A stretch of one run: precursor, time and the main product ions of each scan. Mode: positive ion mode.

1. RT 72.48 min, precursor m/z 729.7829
711.9707 999
711.0972 174
603.8373 125
673.9344 124
391.4141 121
561.7740 110
505.7654 109
645.9604 106
631.8260 98
533.7797 92
617.8204 88
390.4064 86
477.6997 84
589.7750 80
575.9759 80
671.9269 79
460.6614 77
660.0065 77
547.7594 76
519.6901 76
712.8784 64
491.6771 51
693.9067 46
165.2095 40
323.3115 36
193.2018 33
669.7097 29
612.0504 29

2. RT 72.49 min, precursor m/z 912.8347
895.2474 999
629.7659 717
894.2256 622
896.1381 430
856.1429 236
857.1270 221
855.1724 212
854.1945 193
655.8884 125
853.2999 111
877.3313 82
589.7830 72
881.2604 70
603.8252 57
876.2271 56
870.2520 51
628.8879 46
871.2719 46
880.2882 42
852.2189 41
561.7212 40
866.2323 37
615.8271 37
563.7365 35
828.4858 31
813.3176 29
885.2600 27
878.2054 27

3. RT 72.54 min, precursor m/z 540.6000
301.3281 999
302.3321 557
300.3258 432
283.3194 276
339.3824 146
106.9125 143
386.4283 131
311.3491 109
332.0441 109
367.4102 108
385.4232 104
420.4129 100
235.2646 93
258.9037 90
296.3296 89
198.0247 88
387.7687 87
342.2258 85
271.1752 80
461.0074 75
132.8914 71
132.8943 69

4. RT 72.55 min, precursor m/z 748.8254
732.0281 999
731.1233 618
714.0217 52
607.8573 43
729.7925 41
688.9541 41
719.1350 32
693.0240 31
341.7396 31
702.9520 29
713.0527 25
167.2075 20

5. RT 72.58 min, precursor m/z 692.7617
675.0396 999
675.9822 583
661.0254 223
647.0037 92
631.8724 66

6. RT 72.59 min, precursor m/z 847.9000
830.1465 999
831.0934 847
813.1066 567
591.8411 480
590.8286 365
564.7653 346
565.7969 265
547.8367 178
548.8190 178
662.9602 143
829.1979 134
589.9388 108
792.0504 102
578.7861 101
217.1275 97
563.7618 87
520.9798 81
519.7744 79
812.0890 74
576.8408 72
550.7990 66
579.8214 65
491.7379 62
575.8240 62
788.0551 61
523.7637 61
595.7606 60
795.1849 60

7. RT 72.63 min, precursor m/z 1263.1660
1246.6721 999
1245.7794 606
653.8877 305
925.9979 291
714.8331 270
1205.6981 248
652.8903 226
703.8585 220
680.9210 214
1206.6014 180
681.9619 178
1234.1692 152
1204.5924 146
1144.5444 132
1155.8088 124
1164.8446 122
686.7410 113
561.8640 108
1221.5787 103
622.8083 99
1186.6528 94
1232.4377 94
1190.7780 91
975.2430 90
1236.0106 87
604.9989 87
1176.6904 84
1042.4218 84

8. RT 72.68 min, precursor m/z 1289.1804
1270.9824 999
1271.7058 873
680.8126 626
702.9813 619
638.9685 525
1023.2444 481
951.1587 343
652.0045 330
730.8778 326
1272.6487 308
740.5334 283
474.4675 272
767.0380 271
653.9492 262
1213.6261 216
654.7872 214
637.9066 202
1261.6306 201
949.2805 200
729.0377 187
706.9910 186
1035.1152 185
587.8334 185
977.0590 185
403.7039 184
1232.5181 181
1157.4922 173
908.2085 166

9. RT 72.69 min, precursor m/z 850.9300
833.1665 999
795.9355 321
816.1023 130
834.0837 117
815.1451 95
577.7067 89
551.7363 80
832.3661 70
795.0573 39
563.8406 23

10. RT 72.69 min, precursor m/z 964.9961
852.7429 999
908.8051 490
851.7375 185
131.0701 165
907.8030 102
113.0596 80
796.6786 79
109.1009 39
681.5774 39
95.0853 32
659.5922 32
97.1012 28
682.5741 25
123.1163 24
795.6768 23

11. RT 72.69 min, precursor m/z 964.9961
909.0754 999
908.1244 360
853.0917 102
681.8254 73
947.2911 54
682.8625 40
946.2954 39
852.1133 35
909.9941 33
948.2502 29
625.7150 26
907.4246 23
653.8507 21

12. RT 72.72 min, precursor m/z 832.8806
203.1425 999
539.5919 413
184.0723 335
759.8453 318
815.8823 268
123.1158 238
260.2474 228
397.2094 182
199.8392 171
538.5853 168
403.9439 164
297.0251 159
680.9374 157
384.4075 156
610.0011 154
145.0733 154
170.8145 154
366.4337 150
409.7954 147
92.9333 144
636.1821 144
184.2029 142
376.0443 138

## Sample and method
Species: Homo sapiens
Acquired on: LTQ Orbitrap Velos
Material: primary human airway epithelial cells
Method: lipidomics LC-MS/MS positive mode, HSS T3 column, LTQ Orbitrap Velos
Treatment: mock infection
Time: 12 h
Dataset: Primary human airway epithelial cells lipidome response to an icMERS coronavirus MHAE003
